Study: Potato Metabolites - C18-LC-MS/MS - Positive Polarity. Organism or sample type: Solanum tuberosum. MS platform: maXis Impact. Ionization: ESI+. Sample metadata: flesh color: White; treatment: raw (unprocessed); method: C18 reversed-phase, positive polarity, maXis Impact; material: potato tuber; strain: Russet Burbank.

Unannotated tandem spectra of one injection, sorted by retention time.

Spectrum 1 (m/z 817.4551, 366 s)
(129.1016 : 253) (136.0740 : 191) (185.1657 : 797) (186.1654 : 344) (199.1083 : 577) (211.1428 : 220) (213.1596 : 999) (227.1014 : 411) (326.1718 : 349) (584.3466 : 193) (736.1364 : 204) (736.3928 : 191) (778.7737 : 303) (779.1079 : 243)

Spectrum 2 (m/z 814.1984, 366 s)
(136.0719 : 374) (137.0792 : 216) (185.1640 : 803) (211.1436 : 265) (213.1594 : 999) (227.1016 : 657) (229.1141 : 188) (326.1703 : 196) (326.2443 : 228) (604.2639 : 188) (643.0721 : 208) (736.1513 : 181) (778.4496 : 260) (779.1016 : 275)

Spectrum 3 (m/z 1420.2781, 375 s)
(116.0735 : 189) (187.1421 : 138) (217.1312 : 210) (448.2161 : 130) (1329.8789 : 134) (1381.2920 : 150) (1381.9452 : 162) (1382.5922 : 160) (1382.6469 : 154) (1405.4767 : 142) (1413.9539 : 129) (1415.5859 : 146) (1418.4264 : 127) (1420.2815 : 999)

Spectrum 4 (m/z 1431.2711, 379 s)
(116.0701 : 404) (187.1436 : 293) (188.1442 : 194) (217.1332 : 241) (245.1302 : 264) (360.1942 : 181) (1349.9077 : 219) (1383.6637 : 152) (1391.9177 : 165) (1392.9229 : 150) (1418.9197 : 176) (1425.2849 : 203) (1425.6417 : 177) (1431.2826 : 999)

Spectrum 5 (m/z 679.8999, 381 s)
(86.0926 : 155) (185.1679 : 260) (188.1455 : 120) (201.1259 : 146) (226.1557 : 212) (235.1038 : 133) (328.1867 : 137) (349.1985 : 122) (357.0407 : 124) (357.2554 : 161) (362.0627 : 148) (470.3294 : 148) (539.9964 : 159) (622.0306 : 999)

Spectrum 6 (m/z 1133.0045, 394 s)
(86.0980 : 249) (116.0722 : 356) (137.0840 : 174) (185.1644 : 999) (187.1423 : 211) (213.1598 : 872) (214.1613 : 249) (245.1289 : 256) (263.1460 : 256) (360.1969 : 185) (370.1777 : 178) (1092.7531 : 164) (1107.7472 : 244) (1133.0094 : 281)

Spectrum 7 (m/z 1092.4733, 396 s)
(86.0996 : 171) (116.0708 : 999) (117.0732 : 178) (120.0823 : 281) (136.0725 : 454) (143.1144 : 200) (158.0934 : 134) (171.1110 : 156) (187.1445 : 198) (229.1548 : 666) (237.1216 : 237) (968.2984 : 127) (1078.2560 : 128) (1092.4784 : 186)

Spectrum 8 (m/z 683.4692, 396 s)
(120.0805 : 70) (244.1071 : 85) (350.1874 : 69) (351.2074 : 139) (353.2305 : 593) (354.2318 : 175) (355.2234 : 94) (369.1963 : 70) (393.9628 : 90) (440.4061 : 69) (621.9463 : 105) (622.0241 : 999) (623.0345 : 144) (624.0399 : 85)

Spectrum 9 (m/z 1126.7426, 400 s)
(86.0983 : 135) (116.0702 : 307) (143.1149 : 98) (185.1645 : 999) (186.1682 : 90) (187.1456 : 106) (213.1584 : 430) (214.1645 : 90) (215.1380 : 110) (217.1328 : 133) (245.1261 : 211) (263.1405 : 89) (360.1908 : 107) (1126.7422 : 279)

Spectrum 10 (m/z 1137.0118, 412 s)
(86.0983 : 450) (103.0591 : 186) (116.0703 : 707) (117.0757 : 178) (129.1022 : 164) (143.1192 : 140) (185.1644 : 999) (186.1703 : 258) (213.1570 : 326) (214.1572 : 160) (229.1513 : 354) (270.1802 : 160) (371.2304 : 152) (387.7180 : 158)

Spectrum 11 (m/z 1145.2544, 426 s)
(86.0999 : 213) (116.0686 : 460) (120.0818 : 234) (185.1640 : 999) (187.1401 : 302) (211.1883 : 156) (213.1634 : 232) (227.1377 : 187) (229.1516 : 289) (237.1241 : 205) (270.1816 : 258) (326.2216 : 182) (1143.5385 : 172) (1145.2562 : 159)

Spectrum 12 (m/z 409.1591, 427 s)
(125.9652 : 106) (131.0011 : 108) (182.9963 : 87) (196.9125 : 75) (201.0382 : 76) (225.9607 : 92) (225.9965 : 75) (233.9202 : 82) (256.9852 : 83) (257.9413 : 78) (261.0321 : 83) (317.2097 : 87) (349.8744 : 76) (409.1620 : 999)
